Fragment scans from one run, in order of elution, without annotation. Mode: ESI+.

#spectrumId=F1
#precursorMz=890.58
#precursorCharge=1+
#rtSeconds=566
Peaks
(486.2382,29.83)
(504.2476,35.16)
(505.2515,28.74)
(516.2471,35.40)
(517.2509,35.79)
(531.2396,36.60)
(532.2426,100.00)
(533.2455,96.04)
(550.2521,28.69)
(551.2567,27.95)
(560.2368,47.66)
(561.2401,52.00)
(592.2631,27.42)
(593.2662,33.03)

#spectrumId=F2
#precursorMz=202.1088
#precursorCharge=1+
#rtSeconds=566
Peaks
(68.0501,2.85)
(79.0296,4.98)
(93.0452,6.04)
(95.0859,2.30)
(102.0917,2.53)
(119.0608,2.84)
(120.0558,18.26)
(121.0641,5.14)
(134.0712,5.30)
(161.0822,100.00)
(162.0882,5.88)
(175.0978,3.85)
(179.0928,6.02)
(202.1087,17.66)

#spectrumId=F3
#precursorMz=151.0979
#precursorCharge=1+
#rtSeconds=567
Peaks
(67.0297,8.17)
(68.0501,11.26)
(69.0453,9.34)
(82.0656,5.98)
(83.0608,8.33)
(84.0561,6.37)
(109.0764,17.37)
(110.0716,52.54)
(110.0835,7.20)
(111.0794,75.34)
(124.0870,17.08)
(134.0712,12.95)
(135.0917,5.06)
(151.0977,100.00)

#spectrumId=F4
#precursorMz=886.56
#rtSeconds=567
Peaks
(459.2161,6.29)
(475.2104,9.81)
(485.2333,22.33)
(503.2440,37.67)
(515.2439,31.62)
(521.2594,11.42)
(531.2389,100.00)
(541.2230,7.89)
(547.2333,13.62)
(548.2402,11.04)
(549.2491,24.43)
(559.2335,51.17)
(591.2598,30.54)
(609.2701,12.26)

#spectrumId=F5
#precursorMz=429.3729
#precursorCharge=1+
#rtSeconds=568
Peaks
(57.0706,20.18)
(71.0861,14.36)
(81.0704,6.77)
(85.1017,7.97)
(95.0859,8.16)
(149.0960,9.44)
(163.1116,15.37)
(164.0832,6.05)
(165.0909,100.00)
(175.1116,6.00)
(177.0909,13.67)
(191.1065,15.00)
(205.1221,12.74)
(311.2943,5.97)

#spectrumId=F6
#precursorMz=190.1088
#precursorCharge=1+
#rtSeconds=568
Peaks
(66.0344,17.81)
(67.0296,22.57)
(80.0500,26.61)
(81.0451,14.05)
(107.0606,50.93)
(108.0554,22.09)
(110.0717,15.27)
(122.0714,22.28)
(148.0867,75.93)
(149.0819,100.00)
(150.0891,32.37)
(163.0977,26.15)
(173.0818,18.46)
(190.1078,77.00)

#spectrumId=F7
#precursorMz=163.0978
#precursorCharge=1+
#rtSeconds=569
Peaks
(54.0346,79.05)
(72.9376,6.02)
(81.0452,59.72)
(95.0608,13.23)
(97.0765,5.07)
(113.9639,23.07)
(121.0637,6.76)
(121.0762,7.24)
(122.0715,91.94)
(123.0791,5.25)
(136.0870,53.91)
(140.0818,4.90)
(146.0712,5.04)
(163.0977,100.00)

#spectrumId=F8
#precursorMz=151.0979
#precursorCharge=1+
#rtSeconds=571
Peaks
(67.0297,8.64)
(68.0501,11.30)
(69.0453,10.46)
(82.0656,5.21)
(83.0609,9.58)
(84.0561,6.47)
(97.0764,5.05)
(109.0764,16.49)
(110.0716,50.93)
(111.0794,76.17)
(124.0871,17.36)
(134.0712,12.13)
(135.0916,5.49)
(151.0976,100.00)

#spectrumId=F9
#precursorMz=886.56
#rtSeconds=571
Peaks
(459.2168,6.40)
(475.2101,10.90)
(485.2335,22.11)
(503.2438,39.04)
(515.2437,30.98)
(521.2592,12.54)
(531.2388,100.00)
(541.2233,9.46)
(547.2333,15.87)
(548.2399,10.68)
(549.2492,24.89)
(559.2335,52.69)
(591.2595,33.03)
(609.2697,12.71)

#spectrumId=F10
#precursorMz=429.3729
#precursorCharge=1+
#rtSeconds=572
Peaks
(57.0706,20.97)
(71.0861,16.02)
(81.0704,5.73)
(85.1016,8.61)
(95.0859,6.32)
(149.0960,11.90)
(163.1117,16.48)
(165.0910,100.00)
(166.0943,6.32)
(175.1117,6.99)
(177.0910,14.04)
(191.1066,13.79)
(205.1223,13.88)
(219.1379,6.12)

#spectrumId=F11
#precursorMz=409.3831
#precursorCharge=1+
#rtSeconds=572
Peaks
(69.0705,18.57)
(81.0704,64.79)
(83.0861,13.83)
(93.0704,11.18)
(95.0859,100.00)
(107.0859,19.63)
(109.1014,39.04)
(121.1014,25.02)
(123.1170,30.40)
(135.1169,24.74)
(137.1325,84.38)
(147.1169,10.82)
(149.1324,17.42)
(163.1481,12.68)

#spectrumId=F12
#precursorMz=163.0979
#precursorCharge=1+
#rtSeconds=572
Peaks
(54.0345,86.38)
(72.9377,6.02)
(81.0452,61.38)
(95.0607,12.88)
(97.0762,5.02)
(113.9638,25.85)
(121.0640,6.06)
(121.0762,7.07)
(122.0714,99.76)
(123.0801,7.38)
(136.0869,55.91)
(140.0817,4.98)
(146.0708,5.18)
(163.0977,100.00)

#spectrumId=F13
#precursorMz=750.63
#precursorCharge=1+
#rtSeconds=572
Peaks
(58.0655,0.78)
(74.0968,1.11)
(81.0705,1.13)
(85.0762,1.07)
(87.0917,0.86)
(89.0603,0.65)
(95.0858,1.21)
(107.0856,0.77)
(308.7475,0.61)
(465.3529,0.88)
(469.7503,0.57)
(495.3441,0.66)
(518.0234,0.72)
(750.6332,100.00)

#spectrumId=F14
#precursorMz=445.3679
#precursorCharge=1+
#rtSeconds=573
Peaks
(57.0706,94.87)
(69.0705,100.00)
(71.0861,63.87)
(81.0704,46.04)
(83.0860,73.10)
(85.1017,41.82)
(95.0859,47.73)
(97.1015,55.42)
(109.1015,29.44)
(111.1172,27.56)
(137.0596,75.29)
(139.0753,90.04)
(151.0753,38.50)
(165.0909,34.84)

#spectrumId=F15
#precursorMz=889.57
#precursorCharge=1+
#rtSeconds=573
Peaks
(485.2328,18.03)
(486.2385,25.61)
(503.2427,21.48)
(504.2470,35.18)
(515.2427,21.06)
(516.2469,34.30)
(531.2386,55.52)
(532.2416,100.00)
(533.2452,29.49)
(550.2522,26.54)
(559.2327,27.66)
(560.2363,52.20)
(561.2399,17.15)
(592.2625,31.84)

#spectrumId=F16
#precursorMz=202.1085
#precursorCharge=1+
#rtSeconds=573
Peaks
(68.0500,2.11)
(79.0295,4.53)
(93.0451,5.58)
(95.0606,2.57)
(102.0914,3.16)
(119.0605,2.85)
(120.0557,15.84)
(121.0640,4.31)
(134.0712,5.01)
(161.0820,100.00)
(162.0874,7.01)
(175.0977,3.21)
(179.0925,4.71)
(202.1086,17.55)

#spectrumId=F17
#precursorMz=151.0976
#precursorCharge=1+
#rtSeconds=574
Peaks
(67.0296,6.63)
(68.0500,10.60)
(69.0453,8.97)
(82.0656,5.34)
(83.0608,9.00)
(84.0560,7.34)
(97.0763,4.66)
(109.0763,17.30)
(110.0715,51.76)
(111.0793,76.46)
(124.0869,16.55)
(134.0711,12.13)
(135.0917,5.45)
(151.0975,100.00)

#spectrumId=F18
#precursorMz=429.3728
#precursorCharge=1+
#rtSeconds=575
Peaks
(57.0706,14.61)
(71.0861,16.48)
(81.0704,5.04)
(85.1017,5.57)
(95.0860,5.60)
(149.0961,9.52)
(163.1118,15.56)
(164.0831,8.60)
(165.0910,100.00)
(175.1120,5.77)
(177.0911,12.10)
(191.1066,12.82)
(205.1222,10.94)
(219.1381,5.44)

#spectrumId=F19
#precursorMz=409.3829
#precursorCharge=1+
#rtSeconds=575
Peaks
(63.9511,13.21)
(69.0704,15.69)
(81.0704,62.01)
(95.0859,100.00)
(107.0858,17.76)
(109.1014,37.60)
(121.1013,24.41)
(123.1170,26.25)
(135.1168,22.11)
(137.1325,78.22)
(147.1166,10.77)
(149.1325,13.68)
(161.1323,10.61)
(163.1483,10.25)

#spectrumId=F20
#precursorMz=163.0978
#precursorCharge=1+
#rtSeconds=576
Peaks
(54.0345,83.11)
(72.9377,6.44)
(81.0452,61.91)
(95.0607,13.23)
(97.0763,5.44)
(113.9639,26.64)
(121.0636,6.71)
(121.0761,6.78)
(122.0714,91.80)
(123.0803,7.04)
(131.9744,5.09)
(136.0869,52.15)
(140.0817,4.86)
(163.0978,100.00)

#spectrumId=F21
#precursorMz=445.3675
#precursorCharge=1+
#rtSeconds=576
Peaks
(57.0706,78.61)
(69.0704,100.00)
(71.0861,73.19)
(81.0703,44.90)
(83.0859,72.12)
(85.1016,34.81)
(95.0859,48.14)
(97.1015,54.88)
(107.0860,32.54)
(109.1014,38.75)
(137.0594,62.35)
(139.0752,95.36)
(151.0754,42.82)
(165.0912,30.35)

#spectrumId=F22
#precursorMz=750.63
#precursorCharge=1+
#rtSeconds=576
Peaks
(81.0703,0.54)
(95.0858,0.83)
(465.3561,0.68)
(750.6319,100.00)

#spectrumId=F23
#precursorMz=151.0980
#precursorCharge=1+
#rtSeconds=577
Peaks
(67.0297,7.98)
(68.0501,10.89)
(69.0453,10.08)
(82.0656,5.43)
(83.0608,10.57)
(84.0560,7.09)
(97.0764,4.91)
(109.0764,16.70)
(110.0716,49.05)
(110.0835,6.35)
(111.0794,79.10)
(124.0870,16.69)
(134.0712,12.37)
(151.0976,100.00)

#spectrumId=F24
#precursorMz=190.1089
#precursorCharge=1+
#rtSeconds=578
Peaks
(66.0344,12.87)
(67.0296,21.84)
(80.0500,31.69)
(81.0453,12.41)
(107.0606,52.54)
(108.0554,21.97)
(110.0715,14.66)
(122.0715,22.28)
(148.0868,72.75)
(149.0819,100.00)
(150.0902,32.30)
(163.0974,22.88)
(173.0818,19.18)
(190.1080,73.68)

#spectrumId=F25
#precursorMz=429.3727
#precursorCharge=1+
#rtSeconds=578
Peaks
(57.0706,15.75)
(71.0861,11.52)
(81.0703,4.75)
(85.1016,7.23)
(95.0859,5.82)
(149.0961,8.25)
(163.1116,14.76)
(164.0832,11.40)
(165.0909,100.00)
(166.0942,5.41)
(175.1116,4.51)
(177.0909,11.47)
(191.1065,11.08)
(205.1223,13.43)

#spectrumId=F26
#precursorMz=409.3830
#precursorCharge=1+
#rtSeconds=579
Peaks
(69.0705,20.12)
(81.0703,79.93)
(83.0860,14.78)
(93.0703,12.54)
(95.0859,100.00)
(107.0857,27.39)
(109.1015,58.20)
(121.1014,28.52)
(123.1171,38.92)
(135.1171,24.83)
(137.1324,85.55)
(149.1326,26.56)
(163.1482,13.94)
(308.8074,15.70)

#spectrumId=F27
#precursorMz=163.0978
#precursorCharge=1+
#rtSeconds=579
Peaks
(54.0346,81.98)
(72.9377,6.52)
(81.0452,60.25)
(95.0607,13.65)
(97.0764,5.82)
(113.9639,29.05)
(121.0641,6.53)
(121.0761,6.77)
(122.0714,98.10)
(123.0802,6.97)
(131.9742,6.57)
(136.0869,58.74)
(140.0816,4.75)
(163.0977,100.00)

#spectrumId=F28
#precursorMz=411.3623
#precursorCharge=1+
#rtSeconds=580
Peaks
(57.0706,23.38)
(69.0704,27.29)
(71.0861,29.44)
(81.0704,60.94)
(83.0860,21.73)
(95.0859,46.00)
(97.0653,21.95)
(109.1015,25.39)
(121.1013,21.77)
(135.1169,31.08)
(161.0960,35.67)
(163.1481,28.96)
(175.1117,35.45)
(411.3617,100.00)

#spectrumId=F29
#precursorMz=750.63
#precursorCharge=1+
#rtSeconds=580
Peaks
(81.0704,0.70)
(112.0875,0.67)
(465.3555,1.47)
(750.6328,100.00)

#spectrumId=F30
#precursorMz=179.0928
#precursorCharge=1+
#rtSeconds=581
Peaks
(56.0138,60.40)
(68.0500,7.27)
(95.0607,31.49)
(97.0400,34.86)
(97.0764,12.16)
(110.0715,15.41)
(112.0871,8.65)
(121.0762,7.45)
(136.0869,26.71)
(137.0821,100.00)
(137.1059,9.78)
(138.1024,18.71)
(162.1021,14.79)
(179.0929,23.99)

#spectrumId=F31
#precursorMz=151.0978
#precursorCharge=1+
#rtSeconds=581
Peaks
(67.0296,9.06)
(68.0500,9.66)
(69.0452,10.08)
(82.0656,4.66)
(83.0608,8.97)
(84.0560,6.77)
(95.0607,4.09)
(109.0764,16.52)
(110.0715,48.95)
(111.0793,76.27)
(124.0869,17.14)
(134.0711,11.88)
(135.0916,5.38)
(151.0975,100.00)

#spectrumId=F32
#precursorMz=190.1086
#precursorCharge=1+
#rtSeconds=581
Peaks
(66.0344,15.98)
(67.0295,22.99)
(80.0499,27.69)
(81.0452,10.29)
(107.0606,53.81)
(108.0559,20.15)
(110.0716,12.29)
(122.0713,15.84)
(148.0867,79.00)
(149.0818,100.00)
(150.0897,38.04)
(163.0972,24.33)
(173.0818,20.10)
(190.1078,64.36)

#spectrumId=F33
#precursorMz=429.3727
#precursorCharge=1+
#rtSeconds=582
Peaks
(57.0706,13.66)
(71.0861,12.03)
(81.0705,5.65)
(85.1018,7.34)
(95.0858,6.54)
(149.0960,8.97)
(163.1116,13.46)
(164.0832,10.02)
(165.0910,100.00)
(166.0942,5.27)
(177.0910,12.13)
(191.1068,10.50)
(205.1224,13.59)
(311.2949,7.84)

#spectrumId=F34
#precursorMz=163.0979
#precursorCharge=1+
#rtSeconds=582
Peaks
(54.0346,93.85)
(72.9377,8.85)
(80.0375,5.32)
(81.0453,71.73)
(95.0608,12.67)
(113.9640,31.71)
(121.0640,8.61)
(121.0762,7.04)
(122.0715,99.76)
(123.0791,5.62)
(131.9742,6.73)
(136.0870,57.47)
(140.0818,5.07)
(163.0978,100.00)

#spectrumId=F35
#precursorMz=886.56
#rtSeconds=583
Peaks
(475.2112,29.27)
(485.2340,20.73)
(503.2445,86.18)
(515.2447,32.62)
(521.2593,34.69)
(531.2393,100.00)
(547.2341,31.20)
(548.2405,27.78)
(549.2497,79.93)
(550.2571,16.05)
(559.2341,58.98)
(591.2603,56.20)
(608.2622,13.90)
(609.2709,68.80)

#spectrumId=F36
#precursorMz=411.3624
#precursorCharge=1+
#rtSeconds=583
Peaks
(55.0550,24.38)
(57.0706,17.05)
(69.0705,36.55)
(71.0862,11.00)
(81.0704,25.00)
(83.0861,100.00)
(95.0860,8.54)
(97.0652,39.79)
(97.1015,10.60)
(107.0859,4.25)
(109.0651,31.96)
(109.1015,5.99)
(163.1483,4.04)
(411.3620,27.64)

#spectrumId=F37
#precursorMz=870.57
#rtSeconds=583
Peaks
(459.2176,16.48)
(460.2245,7.25)
(461.2322,3.31)
(492.2521,3.83)
(519.2389,9.21)
(520.2440,2.92)
(531.2396,7.35)
(532.2452,4.73)
(533.2548,100.00)
(560.2402,2.88)
(577.2458,2.60)
(591.2601,3.51)
(592.2679,34.74)
(593.2758,96.88)

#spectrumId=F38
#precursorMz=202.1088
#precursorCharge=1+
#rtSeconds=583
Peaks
(68.0501,2.48)
(79.0296,5.47)
(93.0452,5.64)
(102.0917,2.41)
(114.9565,2.81)
(119.0605,2.69)
(120.0558,17.49)
(121.0639,5.10)
(134.0713,5.84)
(161.0822,100.00)
(162.0884,5.68)
(175.0978,3.15)
(179.0929,5.41)
(202.1088,17.58)

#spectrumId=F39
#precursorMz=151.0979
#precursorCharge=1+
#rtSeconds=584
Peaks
(67.0297,10.28)
(68.0331,4.80)
(68.0501,11.18)
(69.0454,8.78)
(82.0657,4.35)
(83.0609,8.00)
(84.0561,6.73)
(109.0765,15.01)
(110.0716,47.31)
(111.0794,75.20)
(124.0871,16.10)
(134.0713,11.08)
(135.0918,5.35)
(151.0977,100.00)

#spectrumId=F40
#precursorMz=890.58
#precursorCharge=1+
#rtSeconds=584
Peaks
(503.2428,40.75)
(504.2472,83.45)
(505.2517,70.85)
(532.2420,92.29)
(533.2459,87.45)
(549.2477,46.61)
(550.2521,100.00)
(551.2563,94.87)
(560.2377,51.03)
(561.2401,59.38)
(592.2634,49.15)
(593.2666,63.92)
(610.2733,71.29)
(611.2771,79.79)

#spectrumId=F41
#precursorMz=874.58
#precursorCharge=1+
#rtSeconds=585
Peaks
(459.2177,4.61)
(460.2213,12.81)
(461.2262,13.94)
(462.2331,7.04)
(520.2418,5.29)
(533.2546,30.98)
(534.2579,87.99)
(535.2610,86.96)
(536.2640,18.99)
(592.2675,6.48)
(593.2733,38.94)
(594.2778,100.00)
(595.2817,92.53)
(596.2842,23.61)

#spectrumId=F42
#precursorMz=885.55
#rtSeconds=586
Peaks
(475.2095,13.90)
(501.2298,19.02)
(502.2407,7.84)
(503.2456,68.41)
(519.2422,8.28)
(521.2603,11.84)
(534.2253,10.44)
(535.2381,7.50)
(547.2347,100.00)
(548.2407,18.70)
(549.2505,27.64)
(579.2623,22.20)
(607.2559,34.23)
(608.2631,16.53)

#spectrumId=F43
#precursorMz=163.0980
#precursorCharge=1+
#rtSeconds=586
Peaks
(54.0346,85.60)
(72.9377,6.51)
(81.0453,68.02)
(95.0608,12.46)
(97.0764,5.09)
(113.9640,26.12)
(121.0636,6.81)
(121.0763,6.62)
(122.0716,99.12)
(123.0792,5.66)
(136.0871,52.49)
(140.0820,6.26)
(146.0712,5.34)
(163.0979,100.00)

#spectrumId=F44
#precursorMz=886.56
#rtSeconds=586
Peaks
(475.2115,30.18)
(485.2335,18.68)
(503.2444,88.87)
(515.2443,32.10)
(521.2590,40.01)
(531.2392,100.00)
(547.2339,22.52)
(548.2407,27.54)
(549.2496,93.60)
(550.2569,19.65)
(559.2338,57.18)
(591.2599,63.53)
(608.2626,17.13)
(609.2703,81.54)

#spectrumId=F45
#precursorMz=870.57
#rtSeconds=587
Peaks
(459.2183,16.28)
(460.2246,6.99)
(461.2332,3.06)
(492.2530,4.01)
(505.2197,2.74)
(519.2393,8.61)
(520.2449,2.45)
(531.2402,5.84)
(532.2465,4.55)
(533.2555,100.00)
(577.2453,2.52)
(591.2604,2.56)
(592.2687,33.94)
(593.2765,94.97)

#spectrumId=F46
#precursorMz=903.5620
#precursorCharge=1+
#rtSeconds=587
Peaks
(459.2186,41.38)
(491.1993,41.19)
(492.2030,31.76)
(503.2500,40.48)
(519.2408,100.00)
(520.2456,47.46)
(531.2402,61.38)
(533.2592,45.83)
(537.2538,52.15)
(547.2349,38.72)
(565.2451,91.70)
(566.2489,41.53)
(592.2697,49.76)
(625.2653,31.81)

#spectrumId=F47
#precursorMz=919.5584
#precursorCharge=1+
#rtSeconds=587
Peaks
(475.2128,44.07)
(476.2189,21.45)
(519.2419,22.16)
(535.2348,58.30)
(536.2415,22.03)
(547.2350,69.24)
(548.2427,30.88)
(549.2515,80.66)
(575.2285,24.35)
(579.2637,31.64)
(581.2416,24.88)
(607.2551,86.47)
(608.2631,100.00)
(641.2604,24.63)

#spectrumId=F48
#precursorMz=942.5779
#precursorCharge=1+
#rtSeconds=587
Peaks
(459.2177,49.07)
(460.2242,34.86)
(475.2116,39.99)
(503.2491,43.60)
(519.2445,67.97)
(531.2409,75.49)
(533.2586,69.82)
(535.2371,38.33)
(547.2347,100.00)
(549.2515,43.21)
(579.2215,50.15)
(592.2703,78.96)
(607.2562,58.35)
(608.2631,82.57)

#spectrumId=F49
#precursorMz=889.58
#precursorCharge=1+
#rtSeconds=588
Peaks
(503.2443,50.20)
(504.2487,80.62)
(516.2486,32.74)
(522.2626,39.23)
(531.2402,52.29)
(532.2433,93.75)
(549.2493,63.48)
(550.2539,100.00)
(551.2593,42.87)
(559.2346,31.35)
(560.2382,60.99)
(592.2646,57.23)
(609.2709,44.56)
(610.2750,80.47)

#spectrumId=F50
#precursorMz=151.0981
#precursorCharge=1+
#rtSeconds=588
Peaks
(67.0298,9.44)
(68.0333,4.84)
(68.0502,11.52)
(69.0455,12.41)
(83.0611,8.15)
(84.0564,6.63)
(97.0765,5.82)
(109.0769,14.62)
(110.0719,45.97)
(111.0797,76.12)
(124.0873,15.88)
(134.0717,11.37)
(135.0919,5.39)
(151.0980,100.00)

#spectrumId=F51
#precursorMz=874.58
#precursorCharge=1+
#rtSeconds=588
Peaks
(459.2185,4.92)
(460.2227,13.16)
(461.2271,12.72)
(462.2330,9.10)
(493.2561,4.90)
(521.2460,5.33)
(533.2556,32.98)
(534.2589,83.11)
(535.2619,85.69)
(536.2648,19.35)
(593.2744,40.55)
(594.2790,100.00)
(595.2827,96.92)
(596.2855,22.63)

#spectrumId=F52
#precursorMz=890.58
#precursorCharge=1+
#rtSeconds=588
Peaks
(503.2441,39.18)
(504.2483,82.57)
(505.2520,75.93)
(532.2434,94.48)
(533.2468,85.45)
(549.2487,44.41)
(550.2533,97.02)
(551.2576,100.00)
(560.2381,54.00)
(561.2417,56.74)
(592.2647,48.54)
(593.2678,59.28)
(610.2741,73.63)
(611.2778,78.42)

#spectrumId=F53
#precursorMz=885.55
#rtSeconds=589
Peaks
(475.2097,15.84)
(501.2298,17.68)
(502.2398,8.60)
(503.2452,68.70)
(519.2425,8.65)
(521.2598,12.57)
(531.2398,8.37)
(534.2252,10.68)
(547.2343,100.00)
(548.2399,20.08)
(549.2502,30.08)
(579.2618,20.85)
(607.2551,35.28)
(608.2626,18.10)

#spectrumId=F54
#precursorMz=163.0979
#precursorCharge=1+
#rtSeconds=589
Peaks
(54.0346,93.80)
(72.9378,5.20)
(81.0453,67.14)
(95.0608,10.98)
(97.0765,4.54)
(113.9641,21.17)
(120.0561,3.84)
(121.0642,7.30)
(121.0763,6.26)
(122.0716,100.00)
(123.0807,5.07)
(136.0870,55.42)
(140.0820,5.03)
(163.0979,91.85)

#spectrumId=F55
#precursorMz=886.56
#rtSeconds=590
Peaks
(475.2115,32.96)
(485.2339,19.03)
(503.2448,93.41)
(515.2446,33.18)
(521.2593,40.72)
(531.2394,99.46)
(547.2339,25.07)
(548.2410,30.59)
(549.2499,100.00)
(550.2573,20.37)
(559.2341,58.06)
(591.2603,66.21)
(608.2629,16.66)
(609.2707,89.65)

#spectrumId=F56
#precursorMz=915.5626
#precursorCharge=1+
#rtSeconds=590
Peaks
(531.2395,70.21)
(532.2436,20.20)
(535.2338,19.02)
(548.2410,14.88)
(549.2499,98.78)
(550.2537,20.89)
(577.2448,100.00)
(578.2476,22.64)
(591.2601,40.99)
(592.2652,15.22)
(608.2630,34.89)
(609.2703,76.27)
(610.2740,15.88)
(637.2655,30.03)

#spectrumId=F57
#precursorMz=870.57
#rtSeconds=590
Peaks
(459.2181,17.80)
(460.2248,7.92)
(461.2330,3.50)
(492.2528,4.41)
(505.2192,2.68)
(519.2391,8.82)
(520.2448,2.88)
(531.2401,7.34)
(532.2458,4.92)
(533.2553,100.00)
(577.2457,2.99)
(591.2595,3.17)
(592.2684,35.18)
(593.2762,95.02)

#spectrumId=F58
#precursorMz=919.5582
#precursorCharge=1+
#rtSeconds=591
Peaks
(475.2130,44.53)
(476.2188,24.45)
(535.2334,55.42)
(547.2349,80.22)
(548.2394,40.82)
(549.2504,67.77)
(575.2304,26.88)
(579.2648,39.75)
(581.2372,28.12)
(607.2552,83.40)
(608.2618,100.00)
(613.2635,21.66)
(623.2478,22.46)
(641.2606,35.74)

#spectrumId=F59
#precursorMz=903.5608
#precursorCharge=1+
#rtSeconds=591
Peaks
(459.2189,41.31)
(491.1981,33.69)
(492.2014,33.35)
(503.2509,37.82)
(519.2402,100.00)
(520.2448,43.19)
(531.2391,66.36)
(533.2581,56.25)
(537.2538,50.10)
(547.2327,42.72)
(565.2441,88.62)
(566.2477,35.91)
(591.2620,35.74)
(592.2679,68.02)

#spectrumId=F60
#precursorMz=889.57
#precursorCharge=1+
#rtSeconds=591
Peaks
(476.2145,30.30)
(503.2439,54.20)
(504.2484,76.17)
(516.2474,35.11)
(522.2630,38.72)
(531.2393,53.37)
(532.2427,99.85)
(549.2488,70.07)
(550.2535,100.00)
(551.2585,45.92)
(560.2376,56.45)
(592.2640,59.67)
(609.2703,43.85)
(610.2744,77.78)

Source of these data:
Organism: Euphorbiaceae
Acquired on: Q-Exactive Plus
Study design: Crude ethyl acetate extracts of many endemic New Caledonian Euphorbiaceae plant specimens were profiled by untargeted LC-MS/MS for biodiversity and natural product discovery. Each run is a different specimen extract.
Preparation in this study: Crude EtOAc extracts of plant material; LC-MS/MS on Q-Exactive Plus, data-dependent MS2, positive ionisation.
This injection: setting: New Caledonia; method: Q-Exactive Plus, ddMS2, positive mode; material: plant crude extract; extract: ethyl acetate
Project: New Caledonian Euphorbiaceae part2
Repository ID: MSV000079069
